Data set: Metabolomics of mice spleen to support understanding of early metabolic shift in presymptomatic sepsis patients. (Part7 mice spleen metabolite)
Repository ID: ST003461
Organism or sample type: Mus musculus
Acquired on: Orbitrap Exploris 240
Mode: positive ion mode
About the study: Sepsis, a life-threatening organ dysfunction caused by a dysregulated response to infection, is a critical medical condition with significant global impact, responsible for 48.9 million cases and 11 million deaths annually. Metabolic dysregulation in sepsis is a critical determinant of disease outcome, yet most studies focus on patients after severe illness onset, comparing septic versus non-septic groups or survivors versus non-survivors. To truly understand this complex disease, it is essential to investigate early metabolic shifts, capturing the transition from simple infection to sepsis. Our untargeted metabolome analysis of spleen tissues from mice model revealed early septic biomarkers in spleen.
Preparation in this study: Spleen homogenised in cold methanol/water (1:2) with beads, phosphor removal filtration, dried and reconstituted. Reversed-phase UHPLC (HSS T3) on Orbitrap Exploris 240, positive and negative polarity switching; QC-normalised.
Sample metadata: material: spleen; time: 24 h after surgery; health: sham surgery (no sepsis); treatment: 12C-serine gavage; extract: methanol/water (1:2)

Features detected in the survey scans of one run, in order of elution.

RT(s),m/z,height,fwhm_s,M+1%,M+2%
392,837.428,8.6e5,3,-,-
392,818.099,8.4e5,3,139,-
392,717.706,8.1e5,3,119,-
392,666.349,6.1e5,3,-,-
392,614.577,6.0e5,3,-,-
392,887.793,5.9e5,3,-,-
392,776.665,5.8e5,3,-,-
392,673.830,5.7e5,3,85,-
392,174.149,5.6e5,3,-,-
392,653.317,5.1e5,3,105,-
392,836.926,4.9e5,3,-,-
392,528.884,4.5e5,3,-,-
392,528.683,4.3e5,3,-,-
392,888.126,4.2e5,3,-,-
392,925.801,4.2e5,3,70,-
392,669.941,3.9e5,3,-,-
392,528.482,3.9e5,3,-,-
392,487.290,3.4e5,3,-,-
393,770.668,3.1e6,3,57,-
393,642.833,2.7e6,3,-,-
393,642.583,2.0e6,3,105,-
393,616.936,1.8e6,3,-,-
393,451.219,1.4e6,7,22,-
393,617.136,1.4e6,3,-,-
393,694.852,1.3e6,3,-,-
393,617.338,1.2e6,3,-,-
393,381.724,1.1e6,3,38,-
393,643.335,9.7e5,5,-,-
393,485.251,9.3e5,3,-,-
393,616.735,8.8e5,3,-,-
393,702.587,7.5e5,3,74,-
393,776.413,7.1e5,2,72,-
393,76.596,7.0e5,3,-,-
393,856.441,6.6e5,3,168,-
393,449.240,6.4e5,3,-,-
393,392.218,6.4e5,4,-,-
393,551.688,5.7e5,3,-,-
393,837.679,5.5e5,3,-,-
393,551.888,4.9e5,3,-,-
393,76.624,4.9e5,3,-,-
393,695.354,4.7e5,3,-,-
393,76.568,4.7e5,3,-,-
393,670.144,4.3e5,3,-,-
393,473.201,3.5e5,5,-,-
393,694.375,3.4e5,3,-,-
393,703.337,3.0e5,4,-,-
393,285.124,1.6e6,3,-,-
393,164.074,1.6e6,2,-,-
393,320.161,1.4e6,3,-,-
393,631.717,1.2e6,3,97,-
393,658.698,7.7e5,3,140,-
393,590.970,7.0e5,2,-,-
393,694.603,6.7e5,3,131,-
393,345.213,5.7e5,4,-,-
393,503.325,5.3e5,3,-,-
393,252.166,4.0e5,3,-,-
394,580.294,2.5e6,3,109,-
394,651.917,1.6e6,3,86,-
394,347.172,1.6e6,3,-,-
394,434.947,1.4e6,3,70,-
394,369.153,1.3e6,3,-,-
394,575.778,1.3e6,3,52,-
394,513.274,1.0e6,4,-,-
394,555.320,9.7e5,2,-,-
394,870.439,6.4e5,3,-,-
394,802.415,4.5e5,3,-,-
394,120.081,2.7e6,3,-,-
394,332.218,2.4e6,3,-,-
394,132.102,1.9e6,3,-,-
394,557.650,1.7e6,3,88,-
394,253.152,1.3e6,3,-,-
394,716.047,1.0e6,3,142,-
394,835.971,8.6e5,3,-,-
394,364.187,8.4e5,10,20,-
394,716.642,6.9e5,3,58,-
394,354.200,6.8e5,3,-,-
394,716.893,5.7e5,4,-,-
394,201.123,4.8e5,7,-,-
394,326.148,4.4e5,3,-,-
394,598.356,3.8e5,3,-,-
394,418.243,3.3e5,3,-,-
395,540.260,2.5e6,3,52,-
395,282.142,2.1e6,3,-,-
395,483.238,1.4e6,3,62,-
395,738.399,1.3e6,3,74,-
395,713.384,1.2e6,3,106,-
395,774.171,1.1e6,3,100,-
395,738.149,1.1e6,3,124,-
395,130.086,7.1e5,7,-,-
395,535.289,5.9e5,2,83,-
395,351.132,5.6e5,3,-,-
395,582.881,4.0e5,3,-,-
395,405.214,3.2e5,4,-,-
396,267.168,2.7e6,3,-,-
396,86.096,2.5e6,3,-,-
396,377.185,1.5e6,3,-,-
396,430.275,1.3e6,3,56,-
396,655.396,1.3e6,3,127,-
396,458.309,1.1e6,3,-,-
396,288.192,9.1e5,3,-,-
396,302.207,8.6e5,3,-,-
396,617.965,8.4e5,3,91,-
396,711.709,5.8e5,3,-,-
396,708.712,5.0e5,3,-,-
396,709.380,4.4e5,3,-,-
396,760.156,4.3e5,3,-,-
396,310.174,3.9e5,7,-,-
396,492.050,3.7e5,3,-,-
396,187.108,3.0e5,6,-,-
397,440.191,3.1e6,3,-,-
397,699.418,2.7e6,3,87,-
397,626.822,2.3e6,3,69,-
397,256.166,2.2e6,3,-,-
397,257.150,1.9e6,3,-,-
397,644.909,1.7e6,3,67,-
397,296.158,1.6e6,3,-,-
397,415.219,1.4e6,3,-,-
397,466.614,1.3e6,3,78,-
397,385.245,1.1e6,2,-,-
397,650.706,1.0e6,3,92,-
397,331.989,1.0e6,3,86,-
397,630.805,9.1e5,4,-,-
397,592.838,7.9e5,3,-,-
397,336.192,7.8e5,3,-,-
397,490.286,6.4e5,3,-,-
397,68.869,6.4e5,3,-,-
397,418.551,4.9e5,3,-,-
397,497.480,4.7e5,3,-,-
397,68.925,4.1e5,3,-,-
397,316.223,1.9e6,3,-,-
397,642.101,1.6e6,3,101,-
397,856.133,1.1e6,3,-,-
397,495.766,9.0e5,3,-,-
397,856.467,7.3e5,3,-,-
397,646.773,5.7e5,3,64,-
397,407.229,4.2e5,3,-,-
397,399.260,4.0e5,10,-,-
397,794.920,3.2e5,3,-,-
398,774.445,1.3e6,3,-,-
398,774.587,1.2e6,4,-,-
398,557.329,9.8e5,3,36,-
398,776.447,8.9e5,3,-,-
398,776.303,8.1e5,4,-,-
398,397.748,8.0e5,3,-,-
398,774.730,7.8e5,4,-,-
398,679.517,6.7e5,5,-,-
398,73.759,6.4e5,3,-,-
398,903.350,6.3e5,4,111,-
398,774.301,6.0e5,3,-,-
398,774.874,5.7e5,3,-,-
398,739.375,4.9e5,3,67,-
398,677.890,4.9e5,4,-,-
398,781.586,4.5e5,3,-,-
398,923.358,3.6e5,3,205,-
398,677.764,3.6e5,3,-,-
398,775.017,3.4e5,3,-,-
398,681.840,3.4e5,3,-,-
398,911.517,3.3e5,3,-,-
398,687.885,2.1e6,3,42,-
398,392.218,1.3e6,5,-,-
398,754.152,1.1e6,3,-,-
398,776.589,1.1e6,3,-,-
398,687.634,1.1e6,3,126,-
398,776.733,9.6e5,3,-,-
398,905.685,9.1e5,4,-,-
398,447.227,8.2e5,3,79,-
398,729.776,6.2e5,3,-,-
398,903.183,6.0e5,4,137,-
398,906.020,5.3e5,3,-,-
398,914.020,5.2e5,3,-,-
398,925.863,5.2e5,3,103,-
398,777.020,4.7e5,3,-,-
398,685.312,4.4e5,3,-,-
398,923.529,4.4e5,3,-,-
398,916.844,4.4e5,3,-,-
398,783.732,4.2e5,3,-,-
398,781.728,3.9e5,5,-,-
398,913.854,3.7e5,3,113,-
398,681.329,3.7e5,3,-,-
398,792.025,3.7e5,3,-,-
398,911.463,3.5e5,3,159,-
398,777.916,3.4e5,3,-,-
399,674.321,3.2e6,3,88,-
399,73.704,2.2e6,3,-,-
399,690.289,2.0e6,3,74,-
399,73.760,1.8e6,3,-,-
399,906.158,1.5e6,2,-,-
399,662.347,1.4e6,3,149,-
399,906.493,1.0e6,3,-,-
399,879.340,1.0e6,4,-,-
399,793.740,8.8e5,3,-,-
399,754.008,8.4e5,4,-,-
399,701.280,8.4e5,3,55,-
399,753.865,8.0e5,4,-,-
399,793.884,7.2e5,3,-,-
399,73.816,6.8e5,3,-,-
399,689.787,6.5e5,3,-,-
399,906.828,6.4e5,3,-,-
399,753.721,6.3e5,3,-,-
399,761.008,6.1e5,3,-,-
